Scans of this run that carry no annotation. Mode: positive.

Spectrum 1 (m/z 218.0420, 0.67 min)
+++, >25%: 144.0766,199.0816,218.0401. ++, 5-25%: 87.0424,113.9640,164.0641,178.0467,179.0517,185.0142,194.1337,202.0499,216.1047. +, <5%: 131.9732.

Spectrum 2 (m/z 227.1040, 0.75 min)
+++, >25%: 207.0547,227.1049. ++, 5-25%: 100.9934,126.0450,139.0504,163.0256,174.9843. +, <5%: 105.9312,133.0657,135.9457,161.0658,161.1090,164.0323,169.0901,178.0461,181.0421,183.0613,183.0782,184.9666,185.9891,203.9378,205.0576.

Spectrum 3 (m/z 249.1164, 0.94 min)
+++, >25%: 249.1165. ++, 5-25%: 163.0252,207.0529,227.1070. +, <5%: 88.9904,89.0577,119.0254,136.9308,139.0520,144.0598,161.0618,166.0488,174.0779,181.0383,183.0741,186.0545,194.0150,199.0012,223.0158,225.0646,233.0616,242.9320.

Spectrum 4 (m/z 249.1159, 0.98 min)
+++, >25%: 249.1154. ++, 5-25%: 145.0161,207.0533. +, <5%: 108.0745,110.0712,135.0237,135.1144,161.0636,163.0238,165.0349,183.0751,189.0371,196.9317,198.9594,202.0057,209.9834,221.9860,225.0512,227.0617,227.1003,232.1197,244.0428.

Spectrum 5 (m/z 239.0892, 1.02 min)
+++, >25%: 239.0868. ++, 5-25%: 95.0862,104.0470,104.9062,132.0428,133.0836,146.0235,150.0586,160.0431,178.0501,180.0571,181.1239,207.0896,220.0588,230.0308,236.9756. +, <5%: 134.0543,214.9454.

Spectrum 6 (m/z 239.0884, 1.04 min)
+++, >25%: 239.0896. ++, 5-25%: 89.0579,128.9969,132.0418,134.0576,178.0568,186.0518,193.0152,193.1214,196.0323,216.0349,227.9524. +, <5%: 117.0516,132.1322,160.0400,188.0517,196.0599,215.7681,216.0588,231.9309.

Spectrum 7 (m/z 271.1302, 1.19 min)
+++, >25%: 271.1274. ++, 5-25%: 102.9701,120.0538,139.0502,151.0622,163.0304,181.0350,189.0418,204.9454,207.0528,225.0685,234.0722,247.0196,251.0837,255.0897. +, <5%: 124.9302,153.0674,161.0642,174.0737,185.0698,230.9941,263.0307.

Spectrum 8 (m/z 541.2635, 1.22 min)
+++, >25%: 539.2652,541.2620. ++, 5-25%: 481.2664. +, <5%: 482.2665.

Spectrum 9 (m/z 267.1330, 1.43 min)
+++, >25%: 86.0966. ++, 5-25%: 84.9615,87.0981,97.9693,109.0985,123.0815,128.1525,131.9777,141.0033,145.0555,156.1453,162.0209,165.0766,204.0625,205.1121,206.1347,222.8729,223.0905,237.9424,244.8810,250.0638,253.1192.

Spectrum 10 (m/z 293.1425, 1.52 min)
+++, >25%: 293.1416. ++, 5-25%: 115.0041,143.1182,155.0250,156.1399,163.0280,166.0897,181.0376,206.9750,211.1347,219.0448,220.1299,230.1041,231.0329,232.1139,233.0752,248.1143,249.1130,251.0787,269.1346,277.0993,284.0447.

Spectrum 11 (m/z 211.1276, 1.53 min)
+++, >25%: 136.0379,192.0628. ++, 5-25%: 93.0332,110.0579,137.0412,149.0243,154.0426,164.0675,175.0947,191.9933,193.0699,204.9402,204.9720. +, <5%: 145.0117,177.9821.

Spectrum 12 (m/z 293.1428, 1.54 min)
+++, >25%: 293.1420. ++, 5-25%: 139.9917,145.0173,148.0524,156.1375,161.0629,176.0606,181.0380,187.0628,193.1235,207.0484,211.1345,216.0298,220.1302,230.1023,239.1239,248.1169,251.0779,257.1199,267.0101,271.1262,282.1247.

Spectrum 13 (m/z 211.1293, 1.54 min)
+++, >25%: 136.0380,192.0630. ++, 5-25%: 84.0775,108.0452,110.0520,127.9887,136.0835,137.0375,151.0417,159.0337,166.0927,168.9184,172.9680,174.9822,178.9128,181.9119,182.0480,193.0685,202.1303,204.9675,207.1338.

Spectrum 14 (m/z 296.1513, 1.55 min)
+++, >25%: 269.6993,294.1390,296.1524. ++, 5-25%: 80.0528,114.0937,159.0553,170.9601,187.1398,213.1121,214.0863,222.0372,222.1147,230.1052,237.1474,240.0582,252.9116,253.0504,257.1228,270.1924,272.1936,278.1365,283.1700.

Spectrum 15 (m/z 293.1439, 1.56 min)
+++, >25%: 207.0534,211.1318,251.0815,293.1439. ++, 5-25%: 85.0650,119.0265,149.0336,157.0530,157.1454,161.0600,175.0623,181.0394,183.1604,212.0988,229.0603,230.1064,231.1116,231.9373,248.1201,250.9652,257.1192,259.0661.

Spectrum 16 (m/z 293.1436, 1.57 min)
+++, >25%: 161.0648,293.1435. ++, 5-25%: 110.0723,163.0294,181.0358,193.0695,207.0520,207.0837,211.1233,216.1384,220.1401,230.1018,233.0744,240.0194,240.0506,248.1144,252.0771,252.9631,261.1270,265.0676,266.1805,276.1114.

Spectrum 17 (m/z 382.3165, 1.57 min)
+++, >25%: 156.1390,183.1480. ++, 5-25%: 184.1503,199.1304,362.1248.

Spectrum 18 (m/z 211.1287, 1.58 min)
+++, >25%: 136.0402,192.0660,193.0667. ++, 5-25%: 84.9597,108.0430,110.0625,127.0042,136.0186,137.0461,149.0197,151.0658,154.0490,166.0862,168.9246,169.0823,176.9697,192.1040,211.1289.

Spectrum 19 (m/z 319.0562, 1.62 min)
+++, >25%: 283.0334,301.0464. ++, 5-25%: 132.0447,146.0093,156.1373,171.0557,173.0510,178.0475,184.0611,195.0974,221.0783,245.0545,255.0423,257.1838,282.0562,300.9994,302.0451,304.9936,317.1304,319.0553. +, <5%: 133.0826,263.9614.

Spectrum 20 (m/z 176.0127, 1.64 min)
+++, >25%: 87.0438,92.9019,125.0013,125.9824,128.9363,131.9523,133.9234,150.0152,151.9451,152.0324,153.9534,158.0190,176.0134. ++, 5-25%: 169.1799.

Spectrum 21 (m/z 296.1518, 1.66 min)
+++, >25%: 296.1507. ++, 5-25%: 120.0456,133.0859,133.9710,139.0055,163.1203,170.0946,177.1107,197.0180,208.9981,215.0332,219.0783,240.0482,247.2000,260.0440,271.8969,275.0078,278.1472,282.0903,290.1223,291.1165,294.1469.

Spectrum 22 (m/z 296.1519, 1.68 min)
+++, >25%: 296.1509. ++, 5-25%: 114.1064,120.9932,134.0855,135.1167,167.0717,185.0630,189.0424,206.0193,212.9378,222.9372,224.0719,239.0168,241.0498,251.0753,258.9624,260.0433,273.9914,276.1108,292.8741,294.1522. +, <5%: 284.0473.

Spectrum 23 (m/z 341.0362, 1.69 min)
+++, >25%: 323.0279. ++, 5-25%: 88.9830,102.0702,119.0180,223.1063,243.0649,256.0419,260.9579,261.8160,269.9160,272.8698,282.1486,291.8803,301.0025,302.8590,303.3755,313.3799,317.1671,319.2049,324.0232,331.2148,339.1711.

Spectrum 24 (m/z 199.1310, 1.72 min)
+++, >25%: 135.9463,174.9747,176.9777,199.1296. ++, 5-25%: 75.0112,76.9262,95.0487,114.9650,117.0523,136.9338,136.9758,146.9620,151.9578,151.9902,156.9579,158.0022,158.9567,175.9857,176.0095,177.9780,192.9813,197.0164.

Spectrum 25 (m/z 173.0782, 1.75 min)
+++, >25%: 150.0138,173.0748. ++, 5-25%: 84.9594,88.9531,102.9683,114.9681,129.0504,135.1192,142.9857,148.9742,161.0827,162.0008.

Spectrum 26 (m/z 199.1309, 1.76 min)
+++, >25%: 158.9665,174.9713,176.9766. ++, 5-25%: 81.0706,96.9940,97.9897,128.9479,135.9428,146.9587,147.1140,153.9571,156.9633,157.0561,159.0074,159.0413,163.1443,174.8841,176.0143,177.9671,184.0801,192.9840,199.1303.

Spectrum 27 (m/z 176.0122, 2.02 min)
+++, >25%: 86.9553,90.9461,114.9746,115.0391,125.0026,128.9451,156.9729,158.0003,158.9578,160.0724,164.9952,166.9542.

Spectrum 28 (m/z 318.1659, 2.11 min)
+++, >25%: 318.1687. ++, 5-25%: 89.0626,103.0694,125.0941,133.0873,162.0596,167.0170,168.9129,176.9883,208.9135,221.2368,230.8966,248.9014,252.8733,255.2229,260.1315,270.9093,281.0779,283.9026,284.0327,316.1689,316.6560.

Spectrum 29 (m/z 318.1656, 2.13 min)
+++, >25%: 318.1631. ++, 5-25%: 89.0646,124.0771,133.0824,144.0397,149.0583,177.1155,187.0466,211.9201,225.1536,241.1845,247.0644,258.9908,270.0801,275.0201,285.1512,294.1404,297.1232,301.0388,311.8991,316.1632,316.6594.

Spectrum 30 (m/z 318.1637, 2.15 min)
+++, >25%: 318.1647. ++, 5-25%: 102.0662,293.8856. +, <5%: 108.0435,137.0027,156.1343,160.0403,176.0685,185.0356,212.0760,212.9809,255.0758,255.2388,256.8631,266.9132,270.0811,275.0249,287.1432,299.0594,301.0397,316.0798,316.1883.

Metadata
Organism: Homo sapiens
MS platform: maXis
Preparation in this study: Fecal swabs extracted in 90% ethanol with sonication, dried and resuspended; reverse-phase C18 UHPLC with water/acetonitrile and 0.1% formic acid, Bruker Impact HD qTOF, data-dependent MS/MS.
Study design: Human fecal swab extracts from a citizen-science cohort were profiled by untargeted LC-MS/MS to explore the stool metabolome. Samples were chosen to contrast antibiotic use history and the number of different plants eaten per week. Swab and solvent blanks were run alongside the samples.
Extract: 90% ethanol
Material: feces (swab extract)
Study: AMG 500 09202016
Keywords: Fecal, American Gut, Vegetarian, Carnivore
